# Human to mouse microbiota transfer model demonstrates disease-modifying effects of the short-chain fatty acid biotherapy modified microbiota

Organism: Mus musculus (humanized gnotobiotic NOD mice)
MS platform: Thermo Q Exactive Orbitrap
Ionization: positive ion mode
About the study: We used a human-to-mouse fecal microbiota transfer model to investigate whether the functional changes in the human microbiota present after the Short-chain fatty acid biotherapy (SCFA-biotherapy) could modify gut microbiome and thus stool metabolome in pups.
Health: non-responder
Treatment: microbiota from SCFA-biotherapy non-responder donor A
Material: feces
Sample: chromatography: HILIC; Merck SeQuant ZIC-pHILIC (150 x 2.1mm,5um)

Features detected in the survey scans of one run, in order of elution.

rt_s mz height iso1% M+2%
828 187.1082 1.6e6 - -
828 184.0722 1.5e6 - -
828 329.1471 1.4e6 - -
828 145.0975 9.8e5 - -
828 226.1079 9.1e5 - -
828 344.1936 8.8e5 - -
829 314.1365 9.9e5 - -
830 398.2040 1.3e6 - -
830 188.0672 9.1e5 - -
831 141.0379 9.8e5 - -
831 331.1627 8.9e5 - -
831 278.0639 2.8e6 - -
831 148.0971 2.7e6 - -
831 112.0395 1.3e6 - -
831 304.1385 9.9e5 - -
831 233.1500 9.5e5 - -
832 311.1607 1.9e6 - -
832 274.1882 1.8e6 - -
832 227.1396 1.7e6 - -
832 132.1021 1.6e6 - -
832 351.2284 1.5e6 - -
832 178.1079 1.4e6 - -
833 173.0926 2.3e6 - -
834 250.1292 2.1e6 - -
834 227.1023 9.1e5 - -
835 238.0716 3.9e6 - -
835 306.1187 3.1e6 - -
835 192.0871 3.0e6 - -
835 313.1761 2.9e6 - -
835 294.1060 2.5e6 - -
835 283.1645 1.8e6 - -
835 277.1038 1.4e6 - -
835 359.1935 1.3e6 - -
835 309.1814 1.3e6 - -
835 226.1190 9.7e5 - -
836 316.1507 3.8e6 18 -
836 220.1298 1.5e6 - -
836 145.1087 1.4e6 - -
836 191.1033 1.1e6 - -
836 329.1319 9.8e5 - -
837 373.1728 3.4e6 - -
837 257.1250 1.2e6 - -
837 190.6188 9.4e5 - -
838 286.1764 2.8e6 - -
838 205.0690 1.5e6 - -
838 308.1540 9.7e5 - -
839 244.1297 4.5e6 12 -
839 90.0551 3.6e6 - -
839 226.0826 1.6e6 - -
840 208.6112 2.8e6 - -
840 434.2254 2.2e6 - -
840 229.0822 1.7e6 - -
841 204.0984 2.6e6 - -
841 312.1554 1.4e6 - -
842 258.1330 2.5e6 - -
842 162.1129 1.6e6 - -
842 349.1606 1.3e6 - -
842 283.1280 1.3e6 - -
842 217.6165 1.2e6 - -
842 240.1085 1.1e6 - -
842 340.1613 1.0e6 - -
842 388.1866 9.3e5 - -
843 192.0661 4.3e6 19 -
843 300.1920 1.6e6 - -
843 420.1614 9.1e5 - -
843 232.0822 3.3e6 - -
843 246.1815 1.4e6 - -
843 327.1549 1.1e6 - -
844 261.1448 2.4e6 - -
844 215.0532 2.1e6 - -
844 470.1877 1.5e6 - -
844 188.1035 1.3e6 - -
844 390.2002 1.1e6 - -
844 369.1880 9.2e5 - -
845 382.1974 1.4e6 - -
845 178.0715 1.2e6 - -
845 408.1482 1.1e6 - -
845 314.1237 8.7e5 - -
846 252.1086 3.4e6 - -
846 329.2551 2.2e6 - -
846 393.1505 1.7e6 - -
846 238.0924 1.2e6 - -
846 399.1870 9.9e5 - -
847 130.0977 4.3e6 - -
847 246.1088 3.6e6 - -
848 209.0926 4.7e6 - -
848 227.0643 1.7e6 - -
848 406.2192 1.1e6 - -
849 245.0749 3.1e6 - -
849 127.1232 1.3e6 - -
850 223.0926 3.6e6 - -
850 347.1812 1.1e6 - -
851 294.1668 2.0e6 - -
851 219.1345 1.2e6 - -
852 233.0638 1.3e6 - -
852 274.1491 9.3e5 - -
853 313.1375 1.6e6 28 -
853 353.1707 1.2e6 - -
853 391.1829 9.2e5 - -
853 343.1492 1.8e6 - -
